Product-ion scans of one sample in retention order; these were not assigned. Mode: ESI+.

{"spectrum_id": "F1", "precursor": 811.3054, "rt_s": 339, "msms": [[54.9107, 666], [98.9133, 509], [138.0519, 509], [147.9974, 521], [177.0470, 812], [184.0710, 1394], [247.0139, 606], [308.6934, 691], [397.1877, 570], [409.1552, 970], [410.1674, 497], [424.0520, 533], [424.4491, 630], [425.1358, 9999], [426.1377, 2060], [427.1401, 2254], [432.9938, 545], [463.1472, 533], [542.8295, 776], [558.0283, 788], [584.8128, 643], [637.2858, 666], [643.0094, 509], [649.1384, 691], [685.1171, 606], [707.1711, 545], [714.9579, 509], [747.1021, 594]]}

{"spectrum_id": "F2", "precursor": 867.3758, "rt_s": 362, "msms": [[86.0936, 841], [103.0522, 1316], [122.9277, 786], [140.0702, 1334], [167.1402, 951], [270.1515, 1115], [327.2946, 841], [353.9395, 804], [416.0747, 951], [437.9634, 823], [438.1925, 1060], [447.2686, 896], [449.1540, 1005], [453.1674, 9999], [453.2168, 1590], [454.1702, 3657], [454.2407, 1225], [455.1682, 2212], [456.1771, 841], [458.1128, 804], [459.0408, 1115], [508.9361, 1078], [514.9315, 823], [598.0635, 987], [647.8879, 823], [657.8533, 878], [719.0618, 1115], [746.9716, 768]]}

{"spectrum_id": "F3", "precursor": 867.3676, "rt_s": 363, "msms": [[87.9723, 464], [158.0362, 540], [253.0110, 626], [285.0310, 550], [301.1264, 578], [343.7445, 540], [373.1813, 483], [378.0008, 455], [437.1942, 1564], [438.1969, 597], [438.3338, 446], [450.3576, 483], [453.1663, 9999], [454.1726, 4047], [455.1586, 1099], [456.1838, 531], [460.1574, 512], [519.2304, 464], [538.9137, 483], [543.2695, 446], [591.5381, 474], [604.5272, 483], [617.8895, 654], [628.3148, 521], [636.8242, 521], [670.0749, 464], [708.8320, 502], [731.0841, 446]]}

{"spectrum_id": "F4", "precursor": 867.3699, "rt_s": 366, "msms": [[453.1675, 9999], [454.1698, 2695], [455.1682, 1687], [456.1723, 317]]}

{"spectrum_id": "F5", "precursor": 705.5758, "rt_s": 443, "msms": [[104.1049, 318], [184.0721, 9999], [185.0762, 1278], [339.2873, 560], [364.2806, 7182], [365.2834, 2588], [366.2926, 774]]}

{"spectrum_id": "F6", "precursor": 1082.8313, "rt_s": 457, "msms": [[86.0881, 809], [140.0680, 1038], [203.0688, 748], [261.0325, 763], [299.0433, 855], [357.7234, 886], [375.3083, 718], [403.2806, 672], [462.1556, 748], [597.4858, 748], [611.0555, 657], [667.5153, 748], [741.6196, 672], [776.7537, 687], [778.0062, 779], [779.5706, 687], [780.5502, 6108], [781.1810, 794], [781.5536, 2168], [782.5679, 9999], [783.5690, 4152], [784.5673, 947], [787.5668, 672], [804.5214, 794], [830.7071, 794], [934.6719, 1114], [965.5590, 779], [1049.6986, 931]]}

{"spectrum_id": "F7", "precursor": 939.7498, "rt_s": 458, "msms": [[140.0656, 2295], [146.0451, 1382], [167.0658, 1382], [184.0747, 1241], [230.1414, 1499], [323.2724, 2154], [339.2228, 1335], [340.2121, 1382], [343.2176, 1265], [345.2366, 1897], [358.2350, 1288], [366.1454, 1405], [367.1427, 1288], [493.9624, 1194], [525.1179, 1194], [532.3720, 1335], [546.2255, 1616], [612.3682, 1218], [613.0768, 1194], [619.2448, 1382], [638.3959, 1218], [639.4008, 1288], [639.4849, 9999], [640.4899, 3208], [643.8268, 1265], [754.5487, 1476], [783.5664, 1428], [785.5598, 1241]]}

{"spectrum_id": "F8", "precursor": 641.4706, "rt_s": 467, "msms": [[321.2402, 1251], [322.2418, 346], [323.2650, 410], [343.2197, 9999], [344.2240, 2223], [344.2661, 640], [345.2385, 1276], [346.2387, 520]]}

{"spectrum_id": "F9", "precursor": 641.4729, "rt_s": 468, "msms": [[116.0703, 321], [119.0880, 463], [184.0782, 400], [192.8333, 332], [213.1221, 305], [221.1390, 300], [229.0511, 305], [241.7685, 327], [275.2036, 353], [321.2380, 1238], [322.2387, 495], [323.2474, 321], [339.2888, 305], [341.1865, 348], [343.2216, 9999], [344.1468, 327], [344.2238, 1406], [345.2007, 584], [345.2364, 2890], [346.2314, 600], [346.3741, 321], [372.7595, 300], [384.2550, 453], [399.7516, 321]]}

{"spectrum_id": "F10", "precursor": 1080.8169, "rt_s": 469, "msms": [[175.1313, 897], [180.8892, 654], [279.1353, 897], [485.1541, 654], [542.4967, 666], [577.5293, 643], [590.4418, 776], [599.4955, 1018], [663.4413, 933], [669.4841, 666], [683.4954, 800], [721.1805, 643], [721.4865, 994], [722.4802, 679], [723.4935, 2788], [726.5663, 776], [757.5467, 1091], [778.5333, 861], [779.5898, 1115], [780.5449, 4970], [781.5566, 2097], [781.6545, 679], [782.5645, 9999], [783.5640, 3974], [784.4879, 788], [784.5746, 1490], [837.7005, 776], [979.6693, 703]]}

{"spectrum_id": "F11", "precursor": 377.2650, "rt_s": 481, "msms": [[107.0476, 7065], [121.0635, 9467], [130.0863, 8134], [135.9507, 4133], [136.9237, 6264], [140.9987, 5068], [141.0671, 8935], [143.0836, 5468], [154.9451, 9999], [182.0840, 7333], [183.0908, 6401], [194.9893, 5200], [196.0969, 7201], [199.1445, 3066], [209.1041, 7597], [219.8811, 5200], [261.0868, 6264], [264.2602, 4934], [269.2275, 4799], [271.0310, 3867], [273.9581, 6000], [280.1875, 6132], [320.2873, 5732], [331.2372, 7333], [359.3415, 4934], [364.2304, 7465]]}

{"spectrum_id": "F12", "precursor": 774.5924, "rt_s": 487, "msms": [[93.0501, 801], [124.9952, 914], [126.0956, 830], [133.0991, 816], [167.1483, 956], [184.0719, 9999], [195.0099, 844], [196.0044, 1196], [203.0494, 830], [204.0846, 956], [244.0802, 914], [252.2659, 830], [264.2655, 1055], [283.2892, 1012], [339.3016, 844], [361.2859, 773], [389.3126, 900], [475.2001, 886], [503.2937, 830], [531.2361, 844], [575.5588, 801], [597.8950, 787], [599.4904, 984], [601.6046, 830], [633.5861, 1251], [634.5962, 872], [678.5423, 787], [758.5662, 872]]}

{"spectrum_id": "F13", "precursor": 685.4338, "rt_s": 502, "msms": [[353.2661, 9999], [354.2693, 2531], [355.2680, 476], [387.2325, 335], [503.3814, 440], [545.4163, 303], [548.4766, 347], [627.3588, 367], [685.4349, 2127]]}

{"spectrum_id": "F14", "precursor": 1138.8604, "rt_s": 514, "msms": [[184.0741, 1355], [284.9747, 1141], [311.2525, 1212], [493.1682, 1069], [551.5029, 1105], [564.3116, 873], [575.4967, 909], [587.0132, 873], [629.0042, 891], [631.6109, 820], [641.3637, 945], [642.9454, 980], [723.4877, 2121], [724.4806, 1266], [734.5614, 820], [759.7079, 1069], [769.8947, 891], [772.1467, 856], [775.5475, 980], [780.5476, 1854], [782.5660, 9999], [783.5738, 5488], [784.5778, 909], [786.9824, 1158], [873.5649, 873], [952.7183, 873], [1086.7910, 1016], [1092.4540, 927]]}

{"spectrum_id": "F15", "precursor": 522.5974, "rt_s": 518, "msms": [[97.1011, 1007], [105.0275, 1042], [167.0431, 886], [168.0363, 1354], [178.1568, 954], [223.1364, 886], [264.2676, 851], [270.2798, 937], [270.3321, 886], [275.1415, 833], [284.1935, 816], [316.1855, 1111], [324.3642, 1233], [348.3755, 781], [358.1790, 781], [361.6527, 764], [381.3126, 851], [425.4075, 781], [426.4258, 1077], [443.2474, 886], [455.3317, 833], [472.3533, 1146], [502.3624, 954], [502.6119, 1163], [504.3738, 903], [520.5284, 1215], [520.5739, 798], [522.5967, 9999]]}

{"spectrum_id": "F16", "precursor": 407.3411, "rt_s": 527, "msms": [[97.1009, 803], [104.0557, 964], [104.1085, 745], [105.0660, 861], [120.0794, 2263], [124.9967, 905], [136.0738, 934], [149.1339, 992], [166.0986, 846], [182.0844, 1737], [184.0708, 6279], [185.0651, 788], [186.0806, 861], [195.0896, 598], [195.8845, 920], [201.1105, 686], [213.1133, 803], [214.0168, 803], [224.2627, 774], [227.1417, 1110], [241.2495, 657], [249.1056, 964], [252.1488, 701], [264.2650, 4189], [265.2610, 642], [318.2951, 686], [335.2439, 715], [407.3382, 9999]]}

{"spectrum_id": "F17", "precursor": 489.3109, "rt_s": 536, "msms": [[95.0820, 553], [104.0678, 676], [107.0415, 762], [114.0319, 688], [158.1062, 774], [175.0838, 798], [176.0604, 725], [179.0662, 553], [194.9974, 712], [208.0850, 590], [210.1836, 1351], [233.0966, 946], [239.0805, 565], [251.0500, 798], [296.2343, 639], [299.0396, 823], [324.2809, 577], [361.3417, 602], [363.1797, 823], [371.3328, 688], [372.7668, 700], [420.4330, 614], [424.3100, 565], [443.3173, 749], [447.2772, 614], [471.2293, 627], [474.3457, 688], [489.3111, 9999]]}

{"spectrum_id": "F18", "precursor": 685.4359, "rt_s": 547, "msms": [[107.0621, 1124], [148.1185, 939], [153.0533, 923], [157.0957, 1040], [159.1204, 923], [184.0710, 3591], [186.2135, 973], [195.0397, 1006], [277.2157, 990], [294.1751, 956], [318.1817, 1040], [327.2312, 4294], [333.2015, 990], [335.3714, 990], [337.2752, 1124], [350.3813, 1040], [381.3014, 1308], [383.3303, 939], [402.1200, 1040], [411.3245, 1107], [431.8122, 1208], [439.2838, 1241], [535.2290, 939], [551.3296, 1057], [565.4260, 973], [592.7434, 1124], [683.5596, 990], [685.4368, 9999]]}

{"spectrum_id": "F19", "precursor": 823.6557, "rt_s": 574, "msms": [[86.0918, 922], [104.1044, 1014], [120.9631, 1198], [146.9824, 1060], [165.1074, 983], [184.0716, 7909], [206.8910, 906], [270.1516, 1014], [272.2238, 968], [283.9984, 1044], [306.0066, 1044], [329.9002, 1183], [423.3227, 9999], [424.3224, 3872], [441.3273, 3134], [442.3390, 891], [506.3969, 968], [538.5403, 937], [639.5073, 1689], [681.5735, 1413], [694.5099, 1136], [695.5686, 952], [727.6057, 952], [755.5458, 968], [756.5374, 1044], [790.6322, 922], [820.6195, 937], [823.6492, 1121]]}

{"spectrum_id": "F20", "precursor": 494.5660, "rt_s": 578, "msms": [[85.1025, 198], [95.0841, 194], [109.0979, 206], [143.9723, 209], [152.0885, 225], [155.1213, 233], [158.9827, 206], [168.0774, 198], [173.0176, 240], [182.1214, 213], [194.1525, 217], [242.2854, 248], [245.2618, 260], [257.2473, 248], [270.3221, 236], [271.3166, 306], [289.2491, 295], [290.9115, 202], [327.3099, 202], [348.3010, 198], [359.3351, 244], [363.1793, 202], [395.9893, 248], [402.3398, 206], [451.3360, 252], [474.4118, 206], [478.8123, 198], [494.5658, 9999]]}

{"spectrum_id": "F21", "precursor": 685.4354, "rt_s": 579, "msms": [[101.0683, 526], [113.0955, 535], [120.9647, 807], [146.0020, 544], [164.0066, 2009], [166.0987, 921], [176.9487, 579], [213.1048, 500], [325.2663, 518], [339.2895, 1333], [341.2875, 605], [350.2698, 509], [386.1769, 509], [388.2188, 535], [440.2094, 597], [489.1369, 500], [493.3863, 666], [523.4694, 1307], [529.3405, 500], [552.3288, 754], [557.3674, 666], [575.1483, 535], [607.3909, 570], [608.3735, 939], [608.4594, 526], [681.4083, 518], [682.4420, 605], [685.4373, 9999]]}

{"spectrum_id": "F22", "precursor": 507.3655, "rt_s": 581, "msms": [[133.0988, 2541], [185.1300, 2203], [186.1538, 4011], [197.9124, 3615], [222.1185, 2881], [230.1475, 3503], [253.0618, 2259], [256.2626, 2429], [270.2759, 2373], [270.3182, 2429], [298.1433, 2656], [305.2109, 2597], [331.3317, 3108], [332.2586, 2429], [350.9916, 3108], [381.3206, 3447], [392.7870, 2317], [410.3452, 2485], [418.3693, 2259], [421.3386, 4179], [451.1663, 2597], [460.0427, 2824], [463.3506, 9999], [492.5501, 3503], [494.0994, 2597], [505.3025, 3615], [505.4074, 2541], [507.3589, 7006]]}

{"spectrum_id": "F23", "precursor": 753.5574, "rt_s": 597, "msms": [[184.0710, 9999], [205.1477, 307], [361.2694, 527], [551.4880, 339], [694.5230, 383], [704.5522, 427], [721.5113, 343], [725.5529, 1206], [726.5666, 439], [727.5388, 348], [750.4901, 483]]}

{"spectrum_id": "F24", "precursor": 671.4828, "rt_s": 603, "msms": [[99.0756, 1346], [101.0681, 1404], [109.0977, 1633], [167.0658, 2178], [173.0696, 2206], [249.1557, 2206], [259.1922, 1289], [263.2339, 2178], [281.9787, 1633], [309.2457, 2005], [311.1432, 1433], [311.2520, 1346], [321.2347, 1318], [326.9857, 1404], [335.0036, 1576], [369.3132, 2005], [391.2619, 1719], [425.4083, 1289], [483.3677, 1490], [541.3904, 2492], [544.3825, 1346], [549.3193, 1548], [576.4833, 1748], [627.3939, 1691], [652.3894, 1461], [667.5992, 1863], [669.4692, 2951], [671.4820, 9999]]}

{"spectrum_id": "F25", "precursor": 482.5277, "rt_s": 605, "msms": [[86.0954, 1444], [181.1536, 1076], [195.0060, 1680], [222.0826, 1339], [226.2524, 1759], [254.2864, 1128], [256.2686, 1181], [270.9917, 1260], [278.1858, 1076], [282.2855, 1391], [294.3178, 1784], [335.3525, 1365], [340.3803, 2047], [341.3199, 1155], [346.8657, 2074], [375.2038, 1181], [381.2114, 1128], [391.2947, 1391], [413.2895, 1207], [438.3170, 1417], [442.2963, 1522], [444.2173, 1444], [464.5231, 2414], [480.2430, 1102], [480.3279, 1128], [480.4173, 1260], [480.5477, 9999], [482.5245, 2807]]}

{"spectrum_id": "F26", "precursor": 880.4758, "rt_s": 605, "msms": [[64.0160, 1632], [85.0271, 1338], [90.1239, 1361], [104.1022, 1792], [146.9785, 1383], [147.9755, 1293], [164.9321, 1338], [168.0331, 1361], [184.0698, 2335], [185.0783, 1202], [256.9692, 1451], [264.2652, 2993], [268.0037, 2176], [305.9780, 9999], [306.9810, 4172], [310.1234, 1247], [326.2884, 1383], [483.2361, 1247], [518.4914, 2109], [536.4979, 2494], [537.5071, 2788], [538.5074, 1202], [604.5367, 1179], [620.2238, 1224], [810.6055, 1247], [860.4745, 1202], [861.6191, 1406], [880.4775, 4853]]}

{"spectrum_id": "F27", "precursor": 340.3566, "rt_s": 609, "msms": [[88.0732, 1002], [97.0638, 898], [107.0869, 1440], [142.1201, 898], [143.0792, 1002], [153.0632, 1002], [160.0798, 939], [174.0650, 939], [184.0553, 814], [184.9003, 939], [190.1514, 1148], [198.1056, 1148], [200.1196, 835], [230.1477, 1023], [270.1031, 1002], [270.2893, 918], [281.0752, 1378], [282.3096, 1127], [296.1469, 1086], [296.2930, 1337], [297.1450, 1357], [299.1124, 898], [299.3050, 1086], [303.3007, 1044], [309.1482, 1169], [325.2630, 898], [338.3731, 898], [340.3529, 9999]]}

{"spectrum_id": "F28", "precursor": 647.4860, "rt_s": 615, "msms": [[117.0880, 2202], [125.0932, 1682], [153.1299, 2385], [163.1100, 1621], [166.0786, 1560], [174.1335, 1682], [184.0728, 2998], [238.2461, 1774], [248.2442, 1621], [250.1868, 1499], [252.2789, 2141], [264.2686, 5322], [265.2685, 5258], [292.2357, 1651], [335.2048, 1529], [340.2975, 1926], [351.2497, 1529], [371.3112, 2110], [395.3295, 1621], [419.8682, 1743], [442.2816, 2080], [449.4340, 1743], [507.4384, 2966], [627.4457, 1590], [644.4517, 1835], [645.4781, 2629], [645.5485, 2048], [647.4849, 9999]]}

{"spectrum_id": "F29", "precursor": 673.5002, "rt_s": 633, "msms": [[111.1148, 1297], [124.0866, 1257], [133.0804, 1317], [136.0853, 1098], [147.1063, 1218], [153.1220, 1238], [166.0907, 1398], [173.1165, 1038], [184.0747, 1177], [243.1736, 1238], [251.2119, 1117], [265.1595, 1098], [265.2501, 1138], [266.2774, 1058], [333.2011, 1018], [335.2186, 1177], [377.2630, 1238], [391.2403, 1496], [431.2789, 1138], [501.3410, 1377], [536.5072, 1737], [551.4969, 1058], [577.5182, 2595], [586.4099, 1078], [586.5399, 1058], [617.4912, 1338], [671.4887, 3073], [673.4991, 9999]]}

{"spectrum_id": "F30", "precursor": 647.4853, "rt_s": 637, "msms": [[48.9284, 1485], [101.0562, 1326], [114.0743, 1084], [121.0987, 1948], [137.0681, 1245], [182.0030, 1405], [208.9951, 1385], [227.9512, 1305], [233.1822, 1405], [237.2400, 1225], [243.2172, 1144], [252.3034, 1185], [264.2673, 5078], [267.1282, 1265], [277.2155, 1225], [282.2787, 2710], [300.2821, 1124], [335.2657, 1104], [337.2231, 1205], [352.3261, 1385], [355.2351, 1185], [391.2431, 1205], [516.9052, 1104], [523.3110, 1144], [586.4874, 1164], [644.6074, 1205], [645.4722, 4677], [647.4812, 9999]]}

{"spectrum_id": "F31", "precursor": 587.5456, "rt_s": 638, "msms": [[101.0582, 1120], [120.0749, 909], [158.9549, 846], [176.0638, 1057], [184.0739, 1501], [229.1414, 1247], [230.1385, 1163], [262.2254, 994], [282.2793, 930], [283.2788, 1184], [320.9641, 909], [323.0759, 1057], [329.2039, 930], [365.1762, 1057], [369.3324, 1141], [389.3827, 1268], [425.3921, 2114], [469.9963, 1205], [525.3093, 1015], [526.6132, 888], [543.5204, 951], [545.3536, 1924], [575.4101, 888], [584.4529, 1289], [584.6137, 930], [585.4714, 4228], [585.6095, 1479], [587.5430, 9999]]}

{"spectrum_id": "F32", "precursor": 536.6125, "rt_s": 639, "msms": [[111.0771, 537], [112.9813, 781], [123.1197, 576], [133.9971, 488], [136.8657, 557], [144.0771, 527], [147.0727, 508], [219.1775, 498], [243.1769, 498], [254.2808, 576], [264.2606, 947], [265.2698, 654], [268.2959, 498], [271.2704, 537], [281.2957, 2597], [282.2773, 9999], [283.2824, 2226], [299.3052, 3349], [299.3404, 508], [303.9481, 576], [310.3129, 1621], [399.2747, 625], [425.1133, 547], [433.4494, 566], [495.5300, 527], [502.4950, 674], [522.4565, 664], [536.6132, 3545]]}

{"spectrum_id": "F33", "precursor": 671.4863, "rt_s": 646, "msms": [[87.1056, 1639], [115.9567, 1371], [118.0835, 1371], [176.0690, 1398], [275.2034, 1505], [278.2590, 1532], [282.2743, 1532], [299.2967, 1774], [311.2574, 1774], [311.2834, 1827], [313.2647, 1747], [330.7022, 1398], [332.0447, 1424], [332.1860, 1344], [333.2053, 1827], [340.2945, 2715], [372.2029, 1505], [393.3031, 1344], [400.8371, 1586], [411.3120, 1586], [493.0172, 1424], [523.3881, 1398], [531.6382, 1371], [607.4783, 1424], [615.4821, 2097], [668.5814, 1612], [669.5659, 1478], [671.4843, 9999]]}

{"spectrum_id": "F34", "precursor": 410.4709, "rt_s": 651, "msms": [[94.0808, 738], [121.0728, 918], [147.0875, 640], [169.0144, 787], [177.0389, 754], [184.0717, 836], [184.8871, 934], [186.2261, 1164], [198.0919, 705], [198.9966, 738], [209.7781, 787], [214.2471, 607], [242.2784, 836], [243.2860, 836], [270.3125, 655], [297.9725, 557], [333.1877, 607], [343.2151, 607], [351.1974, 655], [353.1708, 1016], [355.6819, 705], [390.3687, 607], [392.3941, 688], [395.2502, 623], [395.4360, 655], [408.3233, 967], [408.3594, 820], [410.4723, 9999]]}

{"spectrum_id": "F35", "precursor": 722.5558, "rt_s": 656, "msms": [[107.0829, 1033], [124.0858, 1000], [155.0298, 950], [164.0079, 1516], [173.1485, 917], [182.0330, 1067], [184.0714, 2983], [185.0709, 967], [192.1525, 967], [264.2709, 917], [419.2286, 1050], [480.1316, 933], [484.5366, 917], [492.9789, 1033], [496.3301, 983], [542.4905, 3117], [542.5425, 1400], [542.5812, 1733], [543.4104, 917], [543.4971, 1283], [556.4676, 1000], [578.5247, 1150], [605.5476, 1033], [666.4835, 6166], [667.4975, 1500], [679.4855, 1117], [720.6163, 1067], [722.5511, 9999]]}

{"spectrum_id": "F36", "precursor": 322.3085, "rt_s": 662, "msms": [[97.0499, 1286], [110.0577, 800], [111.0687, 1044], [117.0704, 1165], [120.0814, 1026], [124.0721, 939], [139.0230, 748], [145.0762, 870], [147.0149, 1130], [153.1073, 991], [154.1224, 1026], [174.0989, 956], [178.0768, 782], [197.1105, 696], [200.1053, 731], [210.2183, 852], [215.8736, 731], [222.0948, 1061], [242.1302, 731], [262.1127, 904], [266.1511, 800], [277.1376, 643], [279.1651, 800], [291.2196, 887], [304.1560, 922], [307.1936, 678], [320.1775, 713], [322.3113, 9999]]}

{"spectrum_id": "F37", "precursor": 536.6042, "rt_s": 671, "msms": [[95.0854, 2152], [97.9346, 1495], [195.1385, 1209], [204.2536, 942], [218.8527, 1537], [236.1775, 1271], [253.1964, 1106], [255.2376, 1025], [255.2693, 1066], [256.2601, 1025], [264.2624, 942], [268.2893, 1271], [270.3137, 1025], [281.2975, 2356], [282.2742, 9999], [283.2765, 1188], [284.2903, 984], [299.3022, 3833], [321.2580, 1229], [337.2651, 1209], [337.3501, 1209], [493.5443, 1127], [497.3716, 963], [499.2801, 2274], [521.2820, 1147], [529.4652, 1025], [534.5978, 1025], [536.6102, 9345]]}

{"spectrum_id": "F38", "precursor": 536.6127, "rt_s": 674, "msms": [[89.0593, 1726], [104.0115, 1368], [125.9709, 1200], [139.0353, 1327], [152.0937, 1411], [158.9655, 1494], [225.0442, 1411], [226.9658, 1284], [254.2646, 1537], [267.2007, 1095], [268.3042, 1621], [270.3096, 2800], [281.2971, 1979], [282.2785, 9999], [283.2531, 1053], [283.2804, 2632], [284.3347, 1053], [295.1691, 1200], [299.2267, 1221], [299.3023, 2021], [307.8048, 1158], [327.3305, 1158], [440.3651, 1116], [507.7374, 1116], [520.5382, 1074], [533.2459, 1137], [534.4922, 1473], [536.6116, 8568]]}

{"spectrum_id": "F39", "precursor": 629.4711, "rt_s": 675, "msms": [[71.0666, 552], [103.0359, 536], [115.0868, 536], [120.0789, 412], [190.0135, 420], [244.0263, 396], [261.2180, 474], [283.2846, 513], [296.3192, 420], [313.2744, 404], [317.2227, 497], [333.2911, 482], [341.2826, 559], [373.2337, 451], [377.2622, 412], [390.3195, 420], [410.4729, 412], [424.3008, 404], [429.3317, 451], [527.7617, 420], [544.5712, 420], [546.3168, 435], [585.3838, 676], [586.5964, 497], [591.4142, 474], [627.4518, 521], [627.5564, 435], [629.4728, 9999]]}

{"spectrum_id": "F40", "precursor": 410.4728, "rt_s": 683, "msms": [[132.8516, 1174], [159.0727, 1338], [175.0291, 727], [184.0797, 1056], [208.8893, 680], [234.1460, 727], [269.1763, 1103], [275.1482, 1409], [282.1430, 892], [295.1175, 798], [312.1934, 704], [323.1695, 1033], [331.0322, 727], [334.2008, 751], [392.4059, 540], [395.2818, 939], [410.4709, 9999]]}

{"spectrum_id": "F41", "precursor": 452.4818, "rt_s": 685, "msms": [[81.0695, 1188], [86.0923, 1500], [87.9747, 1521], [133.0835, 1229], [168.0781, 1104], [176.0621, 812], [177.1108, 1291], [189.0218, 917], [190.0217, 1250], [200.1985, 1979], [216.9214, 1021], [219.0639, 812], [226.2591, 1042], [282.3109, 875], [287.1983, 1166], [293.2874, 1042], [297.2943, 1104], [310.3076, 1374], [336.7907, 1083], [347.0681, 1374], [347.7610, 1271], [354.9673, 1063], [358.3085, 833], [407.3410, 1063], [408.3366, 1146], [436.4865, 1166], [450.5272, 1188], [452.4848, 9999]]}

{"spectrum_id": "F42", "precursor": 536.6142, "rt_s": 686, "msms": [[83.0829, 1016], [90.8998, 1216], [107.0831, 1180], [135.0028, 1016], [147.0083, 1089], [160.0325, 835], [163.0493, 925], [164.0993, 1034], [180.1687, 1125], [220.1300, 889], [233.0193, 1161], [254.2782, 1561], [264.2749, 962], [280.2668, 1053], [281.2983, 1979], [282.2778, 6459], [283.2822, 1161], [297.2802, 925], [299.2999, 853], [309.2610, 925], [324.2896, 944], [334.3469, 871], [450.5125, 1180], [493.5714, 871], [533.4803, 1706], [534.5187, 1107], [534.5920, 1670], [536.6140, 9999]]}

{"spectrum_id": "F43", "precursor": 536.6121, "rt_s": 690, "msms": [[87.9726, 1515], [108.0892, 1626], [110.1009, 1402], [115.0746, 1225], [168.0672, 1715], [172.1038, 1448], [208.1746, 1380], [209.1537, 1670], [221.0567, 1537], [227.1152, 1225], [228.2280, 1448], [240.1583, 1871], [262.2527, 3274], [263.3087, 1402], [264.2676, 1247], [281.3013, 1180], [282.2793, 5566], [283.2785, 1804], [284.2874, 1982], [286.9111, 1359], [299.3012, 2673], [300.3000, 1247], [370.2736, 1380], [449.4168, 1426], [466.5217, 1225], [499.2973, 1604], [518.4941, 1202], [536.6139, 9999]]}

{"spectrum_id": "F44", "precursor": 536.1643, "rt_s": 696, "msms": [[149.0429, 2807], [167.0538, 1648], [220.0381, 1117], [223.0631, 1704], [224.0589, 950], [225.0468, 1396], [240.0935, 992], [262.2551, 1550], [281.0515, 1689], [281.1321, 964], [281.2953, 2109], [282.0573, 1327], [282.2802, 3728], [299.0595, 9999], [299.2995, 1481], [300.0627, 1411], [327.3317, 1131], [341.0273, 1117], [345.9668, 1117], [415.0309, 2207], [415.0751, 1159], [416.0379, 1424], [417.0345, 1424], [418.0385, 992], [505.1107, 1117], [533.4703, 1019], [534.5556, 1634], [534.5964, 964]]}

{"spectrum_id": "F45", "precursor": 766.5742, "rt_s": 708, "msms": [[85.1005, 1474], [97.0088, 1337], [101.0678, 1383], [111.0750, 1521], [120.9662, 1659], [146.9787, 1244], [148.0071, 1267], [164.0051, 6752], [164.0306, 1544], [195.0072, 1451], [278.1695, 1313], [306.7303, 1474], [308.8333, 1244], [310.2287, 1612], [360.0092, 1498], [369.3613, 1244], [381.2817, 1521], [396.2338, 1244], [437.7724, 1244], [465.2504, 1337], [586.4873, 1267], [597.5258, 1474], [619.4956, 2004], [627.5345, 1659], [631.4914, 1360], [641.5009, 1889], [764.5258, 1290], [766.5735, 9999]]}

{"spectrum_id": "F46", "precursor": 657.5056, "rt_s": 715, "msms": [[97.0989, 876], [134.9792, 918], [137.1265, 863], [138.1361, 685], [197.1803, 795], [207.1199, 699], [265.2503, 781], [282.2759, 781], [311.2590, 726], [319.2188, 1548], [321.1991, 835], [321.2409, 973], [323.1937, 685], [337.2737, 945], [339.2881, 1260], [340.2997, 712], [377.2671, 795], [545.4592, 822], [576.4882, 712], [588.5328, 1164], [601.2818, 890], [601.5143, 644], [619.5266, 1369], [639.4913, 712], [654.6254, 753], [655.4344, 808], [655.5209, 753], [657.5026, 9999]]}

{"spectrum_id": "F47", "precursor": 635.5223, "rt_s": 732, "msms": [[127.1063, 1792], [129.0659, 1402], [137.1355, 1324], [151.1091, 1610], [157.9163, 1402], [172.1137, 1350], [264.2645, 2546], [266.1217, 1377], [270.3084, 1350], [277.2187, 1428], [282.2747, 2467], [305.2767, 1324], [320.3302, 1428], [351.2565, 1299], [352.2438, 1299], [354.2988, 1610], [376.2483, 2519], [390.2301, 1299], [407.2783, 1481], [495.4303, 1324], [496.4393, 1377], [541.3763, 1844], [632.4744, 1584], [632.6101, 1870], [633.4210, 2390], [633.5107, 9999], [633.6307, 1428], [635.5156, 2441]]}

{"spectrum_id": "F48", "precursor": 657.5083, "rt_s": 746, "msms": [[87.0448, 1452], [89.0594, 1587], [145.0960, 2333], [162.1393, 956], [164.0052, 918], [170.0631, 1033], [172.0338, 1243], [176.0593, 918], [226.9420, 1090], [269.9636, 1128], [278.2803, 1090], [282.2873, 956], [311.2921, 1090], [314.2769, 1415], [317.0388, 975], [317.2199, 1452], [319.2264, 1033], [323.1524, 1013], [361.2606, 1166], [481.4491, 1013], [517.5316, 994], [521.4689, 1070], [541.9761, 937], [569.4440, 975], [642.4638, 1205], [653.6627, 975], [653.9625, 1128], [657.5060, 9999]]}

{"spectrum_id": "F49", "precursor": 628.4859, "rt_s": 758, "msms": [[115.0856, 2041], [158.9621, 917], [169.1559, 1003], [200.9495, 900], [211.0778, 1124], [211.0980, 969], [232.0631, 882], [237.2580, 848], [259.0862, 1038], [272.2724, 865], [278.9223, 1003], [327.2406, 865], [341.3088, 1003], [348.0477, 900], [351.2927, 848], [387.3253, 1055], [457.6574, 986], [466.9536, 917], [492.9196, 1090], [543.4731, 1124], [545.0778, 1124], [550.3301, 1003], [560.0914, 1072], [560.4999, 9999], [561.4996, 6122], [562.4959, 2993], [625.5372, 1643], [626.5546, 1090]]}

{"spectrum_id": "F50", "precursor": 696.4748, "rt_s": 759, "msms": [[87.0408, 582], [142.1225, 696], [162.0501, 582], [164.9912, 616], [198.1195, 696], [311.2628, 536], [337.2745, 765], [338.9815, 742], [349.0171, 696], [360.1303, 639], [369.3976, 514], [437.0204, 525], [531.7489, 548], [534.4936, 525], [560.5022, 9999], [561.1376, 616], [561.5060, 4851], [573.2001, 776], [615.5852, 628], [634.9807, 616], [639.4667, 696], [653.5838, 731], [659.5688, 525], [693.4512, 525], [693.5085, 673], [693.6846, 582], [694.3746, 594], [694.4322, 639]]}

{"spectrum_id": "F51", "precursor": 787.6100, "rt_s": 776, "msms": [[64.0466, 845], [120.9636, 937], [124.0882, 799], [125.1067, 983], [146.9824, 1675], [164.0152, 968], [184.0735, 9999], [185.0822, 768], [195.0015, 1167], [216.9152, 784], [239.2385, 1044], [264.2690, 1106], [268.8508, 998], [280.2002, 1106], [291.2344, 906], [327.0195, 1075], [448.9289, 983], [455.9818, 968], [548.6929, 814], [561.5147, 814], [620.5095, 784], [627.5131, 860], [649.5157, 799], [650.4288, 860], [708.3011, 829], [725.5057, 814], [785.5925, 1659], [787.6111, 1044]]}

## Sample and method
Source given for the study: Homo sapiens
MS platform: maXis
Preparation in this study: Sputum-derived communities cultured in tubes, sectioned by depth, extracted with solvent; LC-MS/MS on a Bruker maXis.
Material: sputum culture section
Treatment: untreated
Project: 3D WinCF Tubes
Keywords: cystic fibrosis
